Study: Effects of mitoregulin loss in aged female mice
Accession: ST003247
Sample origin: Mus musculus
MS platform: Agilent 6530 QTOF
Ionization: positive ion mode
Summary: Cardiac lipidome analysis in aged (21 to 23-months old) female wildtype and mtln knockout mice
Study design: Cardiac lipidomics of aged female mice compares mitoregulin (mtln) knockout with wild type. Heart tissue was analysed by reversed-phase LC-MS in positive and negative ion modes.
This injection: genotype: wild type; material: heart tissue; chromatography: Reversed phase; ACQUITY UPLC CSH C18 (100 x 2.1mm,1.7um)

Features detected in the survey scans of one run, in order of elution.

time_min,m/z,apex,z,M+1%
11.79,305.157,2.1e3,1,24
11.79,809.596,1.6e3,-,-
11.80,239.224,4.6e3,1,21
11.80,211.193,3.2e3,-,-
11.81,995.710,2.5e3,1,81
11.83,1061.700,7.6e3,1,70
11.84,1045.725,1.3e4,1,70
11.85,1068.799,2.0e3,1,64
11.85,502.320,1.8e3,-,-
11.86,1464.988,7.4e3,1,88
11.86,1488.988,7.4e3,1,89
11.86,990.755,6.2e3,1,73
11.86,1110.848,5.6e3,1,77
11.86,1538.998,3.0e3,1,102
11.86,1124.863,2.7e3,1,68
11.86,1471.960,1.8e3,1,85
11.87,1017.771,3.8e3,-,-
11.88,1016.771,5.2e3,1,72
11.88,391.284,4.3e3,-,-
11.90,864.710,4.0e3,1,62
11.90,549.507,2.2e3,-,-
11.90,369.352,1.7e3,-,-
11.91,1503.988,3.4e3,1,92
11.91,758.573,1.8e3,-,-
11.91,1544.963,1.8e3,-,-
11.91,1542.448,1.7e3,1,75
11.91,766.576,1.6e3,-,-
11.91,723.651,1.6e3,1,44
11.92,806.570,1.3e4,1,48
11.92,892.720,9.3e3,1,73
11.92,1541.951,6.5e3,1,96
11.92,782.571,3.1e3,1,53
11.92,914.723,3.0e3,1,80
11.92,1535.937,1.9e3,1,89
11.92,830.567,1.7e3,1,62
11.93,792.562,4.3e3,1,55
11.93,940.741,4.0e3,-,-
11.93,664.457,1.8e3,-,-
11.96,760.764,3.0e3,1,56
11.96,833.612,1.9e3,-,-
11.96,100.112,1.9e3,-,-
11.97,754.650,8.9e3,1,58
11.97,732.731,2.2e3,1,44
11.98,709.658,8.8e3,1,51
11.98,755.651,5.2e3,1,30
11.99,186.058,1.2e4,1,17
12.01,1565.012,6.2e3,1,91
12.01,1525.979,1.7e3,-,-
12.03,967.757,1.5e4,-,-
12.03,1541.017,1.2e4,1,103
12.03,1036.829,4.5e3,1,74
12.03,722.647,3.1e3,1,53
12.03,1050.844,2.3e3,1,71
12.03,997.730,2.3e3,1,73
12.04,971.709,8.8e3,1,74
12.04,987.684,4.9e3,1,69
12.04,227.204,2.0e3,-,-
12.04,1545.971,2.0e3,1,99
12.05,1414.970,2.9e3,1,87
12.05,895.687,1.7e3,-,-
12.06,1037.700,3.8e3,1,72
12.06,1524.990,2.2e3,-,-
12.07,1016.769,2.0e4,1,71
12.07,1021.725,8.1e3,1,72
12.07,1063.713,6.2e3,1,70
12.07,1112.862,4.0e3,1,90
12.07,1086.847,2.9e3,1,70
12.07,1126.876,2.6e3,1,81
12.07,1070.813,1.8e3,1,64
12.09,1047.740,1.4e4,1,74
12.11,887.688,2.4e4,1,61
12.11,903.663,2.1e4,1,68
12.11,1491.002,1.6e4,1,89
12.11,945.698,4.3e3,-,-
12.11,921.699,3.0e3,1,60
12.11,1445.943,2.6e3,1,85
12.11,867.605,2.3e3,1,66
12.12,1440.988,2.3e4,1,86
12.12,1423.961,4.3e3,1,89
12.13,940.739,1.6e4,1,67
12.13,864.711,3.7e3,1,68
12.13,910.764,3.6e3,-,-
12.13,1010.817,2.5e3,1,72
12.14,916.739,1.0e4,1,72
12.14,890.724,5.3e3,1,56
12.14,986.816,2.2e3,1,71
12.14,964.808,1.8e3,1,72
12.17,966.755,2.2e4,-,-
12.17,1495.961,4.8e3,-,-
12.18,599.503,5.3e3,1,45
12.18,764.669,4.4e3,1,51
12.18,815.686,2.2e3,-,-
12.18,834.747,1.8e3,1,71
12.18,1537.075,1.7e3,1,116
12.19,1012.832,1.3e4,1,77
12.19,1455.986,6.7e3,1,91
12.19,810.603,4.3e3,1,52
12.19,808.637,4.2e3,1,64
12.19,1487.935,4.0e3,1,89
12.19,786.602,2.1e3,-,-
12.20,806.570,1.2e4,-,-
12.20,1026.847,5.4e3,1,77
12.20,1496.963,2.4e3,-,-
12.20,963.816,2.3e3,-,-
12.20,1494.446,2.0e3,1,79
12.22,790.691,3.5e3,1,56
12.22,289.293,2.9e3,-,-
12.22,760.586,2.8e3,-,-
12.22,811.605,2.4e3,-,-
12.23,1068.804,2.3e3,1,81
12.23,988.796,2.1e3,-,-
12.24,781.649,4.5e3,-,-
12.24,1048.827,4.4e3,-,-
12.24,868.740,2.0e3,1,51
12.25,1076.864,2.1e4,1,73
12.25,980.772,3.6e3,1,72
12.25,1002.807,2.3e3,1,63
12.26,1013.700,1.4e4,1,69
12.26,1074.847,3.8e3,1,74
12.26,1034.810,2.1e3,1,74
12.28,756.692,4.0e3,1,51
12.29,1020.797,1.5e4,1,49
12.29,1042.787,1.4e4,1,74
12.31,1475.992,1.1e4,1,86
12.31,866.724,6.4e3,1,61
12.31,1498.979,5.4e3,-,-
12.31,808.588,2.2e3,-,-
12.32,1499.992,2.4e4,1,85
12.32,1521.980,1.2e4,1,87
12.32,816.707,9.0e3,1,58
12.32,1114.873,3.3e3,1,79
12.32,1049.771,3.0e3,-,-
12.33,1088.865,4.4e3,1,83
12.33,886.781,2.6e3,1,61
12.33,782.573,2.2e3,-,-
12.33,1128.893,1.7e3,1,80
12.35,916.742,8.9e3,-,-
12.35,548.503,4.4e3,-,-
12.35,890.763,3.4e3,1,66
12.35,1102.877,2.4e3,1,71
12.35,338.341,1.6e3,-,-
12.36,1526.007,3.2e3,1,94
12.36,960.839,2.0e3,1,64
12.37,501.408,1.7e3,-,-
12.38,1543.036,1.6e4,1,96
12.38,1023.745,6.3e3,1,69
12.38,840.708,5.2e3,1,60
12.38,1039.717,3.1e3,1,69
12.38,1547.993,1.9e3,1,94
12.38,821.664,1.7e3,-,-
12.39,947.715,4.5e3,-,-
12.41,910.770,2.4e3,1,65
12.41,845.671,2.1e3,1,66
12.42,239.224,4.5e3,-,-
12.42,966.713,2.4e3,1,58
12.43,303.129,1.1e4,1,14
12.43,225.209,6.0e3,-,-
12.43,950.742,5.0e3,-,-
12.43,847.678,3.2e3,1,69
12.43,951.758,1.8e3,-,-
12.44,317.145,1.5e4,-,-
12.44,923.712,1.5e4,1,67
12.44,939.686,6.7e3,1,71
12.44,217.104,4.3e3,-,-
12.44,211.193,3.4e3,-,-
12.44,1003.850,3.3e3,-,-
12.44,871.687,2.5e3,-,-
12.45,305.157,1.9e3,-,-
12.45,863.667,1.7e3,1,60
12.46,1417.993,1.7e3,1,53
12.48,842.723,9.3e3,1,62
12.48,926.806,2.0e3,1,65
12.48,241.220,1.7e3,-,-
12.49,1015.717,2.0e4,1,71
12.50,1064.865,1.9e4,1,75
12.50,1078.879,1.3e4,1,76
12.50,989.701,1.3e4,1,66
12.50,1038.849,1.2e4,1,73
12.50,1052.863,7.9e3,1,75
12.50,1023.813,4.1e3,-,-
12.50,1416.988,2.1e3,-,-
12.51,901.649,4.0e3,1,67
12.51,889.672,1.9e3,-,-
12.52,873.697,5.5e3,1,53
12.52,963.687,3.0e3,1,67
12.54,897.699,1.2e4,1,58
12.54,947.719,7.6e3,1,70
12.54,1049.764,4.5e3,-,-
12.54,913.671,3.9e3,1,71
12.54,1050.805,3.3e3,-,-
12.54,1024.823,2.9e3,-,-
12.54,765.097,2.7e3,-,-
12.54,1066.737,1.7e3,1,76
12.55,1044.804,2.2e4,1,77
12.55,1443.006,1.4e4,1,88
12.55,963.815,7.1e3,-,-
12.55,938.816,5.4e3,1,63
12.55,1012.833,4.4e3,1,83
12.55,706.651,3.1e3,1,48
12.55,1114.877,1.9e3,1,79
12.55,844.731,1.9e3,-,-
12.56,976.827,5.8e3,1,71
12.56,1425.978,3.1e3,1,94
12.56,817.708,1.8e3,-,-
12.57,623.005,5.7e3,2,89
12.57,912.795,2.7e3,1,73
12.57,871.740,1.7e3,-,-
12.58,988.833,1.3e4,1,73
12.58,1002.844,7.2e3,1,65
12.58,1244.994,3.0e3,1,79
12.60,899.712,1.6e4,1,63
12.60,1458.000,3.2e3,1,84
12.60,808.581,2.0e3,-,-
12.60,1070.824,1.7e3,1,75
12.60,317.324,1.7e3,-,-
12.61,978.848,1.3e4,1,75
12.61,915.684,6.6e3,1,55
12.61,1090.878,2.1e3,1,88
12.62,1025.766,2.4e3,-,-
12.62,715.707,1.9e3,1,61
12.64,961.817,1.4e4,1,96
12.64,481.414,6.6e3,2,58
12.64,932.770,5.1e3,1,74
12.64,1026.841,5.0e3,1,71
12.64,986.811,2.1e3,1,82
12.64,689.690,1.8e3,1,47
12.65,1499.993,4.8e3,1,91
12.65,974.804,4.4e3,-,-
12.65,1200.893,3.2e3,1,90
12.67,1478.008,1.1e4,1,91
12.67,197.081,7.5e3,1,11
12.68,908.749,1.4e4,1,68
12.68,901.653,1.2e4,1,68
12.68,936.781,9.9e3,1,70
12.68,766.579,1.7e3,-,-
12.69,907.739,3.2e3,-,-
12.69,1226.908,2.0e3,1,75
12.70,283.175,4.7e3,-,-
12.70,1503.006,2.7e3,1,56
12.71,1520.039,8.5e3,1,69
12.71,956.773,3.4e3,1,70
12.71,766.692,2.3e3,1,51
12.74,982.790,3.7e3,1,79
12.75,1038.851,2.3e4,1,70
12.75,989.703,1.8e4,1,65
12.75,1052.865,1.6e4,1,80
12.75,1046.820,9.2e3,1,79
12.75,1050.849,3.7e3,-,-
12.75,939.815,1.8e3,-,-
12.76,1051.830,2.9e3,-,-
12.76,1076.865,1.7e3,-,-
12.77,1064.865,1.7e4,1,73
12.77,1078.881,1.2e4,1,75
12.78,1015.718,1.8e4,1,70
12.78,768.667,1.1e4,1,60
12.78,1545.050,3.5e3,1,98
12.80,492.404,1.8e3,1,43
12.81,792.708,8.8e3,1,55
12.81,862.786,3.2e3,-,-
12.81,1025.771,2.8e3,-,-
12.81,876.801,2.2e3,1,68
12.82,317.144,1.7e4,1,13
12.82,797.663,2.9e3,1,53
12.82,1057.845,2.3e3,1,47
12.82,1041.733,1.6e3,-,-
12.83,331.160,8.1e3,1,16
12.83,906.755,3.6e3,1,68
12.83,227.206,2.7e3,-,-
12.83,839.654,1.8e3,-,-
12.84,819.725,9.3e3,-,-
12.84,217.104,4.8e3,-,-
12.84,888.800,4.7e3,-,-
12.84,305.158,2.2e3,-,-
12.84,1027.787,2.0e3,-,-
12.87,903.817,2.0e3,-,-
12.88,818.723,1.5e4,-,-
12.88,820.728,2.9e3,1,32
12.88,318.145,2.0e3,-,-
12.89,941.697,1.5e4,1,63
12.89,937.736,1.7e3,-,-
12.90,1004.859,2.0e4,1,69
12.90,932.768,5.4e3,1,71
12.91,993.844,2.1e3,-,-
12.91,388.255,1.9e3,1,32
12.93,865.664,4.1e3,1,64
12.93,938.780,2.0e3,-,-
12.94,344.228,4.4e3,-,-
12.94,912.764,2.6e3,1,71
12.94,962.821,1.7e3,-,-
12.94,982.814,1.7e3,1,79
12.95,914.813,1.9e4,1,63
12.95,849.694,1.3e4,1,61
12.95,928.827,1.2e4,1,65
12.96,950.735,1.2e4,-,-
12.96,1445.012,1.1e4,1,84
12.96,1014.844,1.0e4,1,73
12.96,965.697,6.3e3,1,65
12.96,958.786,3.8e3,1,89
12.96,1427.987,2.5e3,1,84
12.96,984.804,2.5e3,-,-
12.96,1027.823,2.4e3,-,-
12.96,823.696,2.1e3,-,-
12.96,807.571,2.0e3,-,-
12.97,1040.860,2.4e4,1,72
12.97,991.713,1.5e4,1,70
12.97,1454.003,1.4e4,1,91
12.97,1475.988,6.5e3,1,97
12.97,705.582,6.2e3,1,48
12.97,1026.841,3.8e3,-,-
12.97,1053.861,2.7e3,-,-
12.97,822.712,2.2e3,-,-
12.97,356.350,2.0e3,1,25
12.99,770.704,2.1e4,1,53
12.99,875.702,2.0e4,1,58
12.99,1066.875,1.7e4,1,74
12.99,1054.875,1.6e4,1,74
12.99,1080.891,1.2e4,1,76
12.99,955.848,1.2e4,1,38
12.99,1017.728,1.2e4,1,70
12.99,784.719,1.0e4,1,54
12.99,891.681,6.5e3,1,62
12.99,1025.826,3.8e3,-,-
12.99,1048.829,3.5e3,-,-
12.99,683.601,3.2e3,-,-
12.99,1053.851,2.4e3,-,-
12.99,756.686,2.0e3,1,63
12.99,492.401,1.9e3,-,-
12.99,856.734,1.7e3,1,69
13.00,875.709,1.9e4,1,61
13.00,873.745,8.8e3,-,-
13.00,874.713,3.9e3,-,-
13.01,889.666,2.0e3,1,69
13.01,1044.858,1.8e3,1,40
13.02,1008.811,1.7e3,-,-
13.02,1072.833,1.7e3,1,90
13.03,938.803,8.4e3,1,74
13.03,882.732,2.2e3,-,-
13.03,1072.815,2.2e3,-,-
13.05,1497.044,2.2e4,1,92
13.05,1022.813,1.2e4,1,83
13.05,1480.019,4.9e3,1,83
13.05,779.109,3.6e3,1,28
13.06,954.835,1.9e4,-,-
13.06,978.840,1.9e4,1,67
13.06,964.828,1.6e4,1,73
13.06,900.749,1.4e4,-,-
13.06,876.699,1.0e4,-,-
13.06,904.738,5.7e3,-,-
13.06,915.674,5.4e3,1,56
13.06,750.549,4.7e3,-,-
13.06,1502.999,2.6e3,1,73
13.06,1502.002,2.2e3,1,123
13.07,344.223,4.2e3,1,22
13.08,242.280,2.2e3,-,-
13.08,885.748,2.1e3,1,65
13.09,779.604,2.5e3,-,-
13.10,806.718,1.9e3,1,69
13.12,637.016,9.7e3,2,74
13.12,930.818,2.4e3,1,64
13.13,910.765,2.5e3,-,-
13.13,1523.055,1.7e3,1,100
13.14,688.597,9.4e3,1,47
13.14,936.783,3.4e3,-,-
13.14,832.736,3.0e3,1,51
13.14,1273.019,3.0e3,1,91
13.14,240.153,1.8e3,-,-
13.14,1010.699,1.6e3,-,-
13.15,1002.838,1.4e4,-,-
13.15,806.569,3.1e3,1,53
13.15,369.348,2.9e3,-,-
13.16,1033.882,6.9e3,-,-
13.16,1041.858,2.3e3,-,-
13.18,824.759,3.1e3,1,61
13.19,1028.855,5.6e3,1,79
13.19,1228.915,3.1e3,1,84
13.19,988.818,3.0e3,-,-
13.19,356.352,1.8e3,-,-
13.20,1001.794,6.1e3,-,-
13.20,1068.886,5.5e3,-,-
13.20,866.735,5.3e3,1,61
13.20,1082.904,4.3e3,-,-
13.20,1020.731,2.9e3,1,52
13.20,1049.833,2.6e3,1,53
13.21,1019.734,4.1e3,1,68
13.22,858.750,8.3e3,1,63
13.22,1010.838,2.0e3,1,71
13.23,989.845,1.6e4,-,-
13.23,495.431,1.0e4,2,72
13.23,984.805,2.5e3,-,-
13.25,1042.874,1.3e4,1,78
13.25,391.284,3.7e3,1,28
13.25,891.695,2.1e3,-,-
13.25,863.705,1.7e3,-,-
13.26,303.129,1.0e4,1,14
13.26,1056.893,9.9e3,1,75
13.26,993.731,9.8e3,1,68
13.26,969.854,2.9e3,-,-
13.27,984.794,2.6e3,1,80
13.27,318.147,2.1e3,-,-
13.28,884.767,1.5e4,1,58
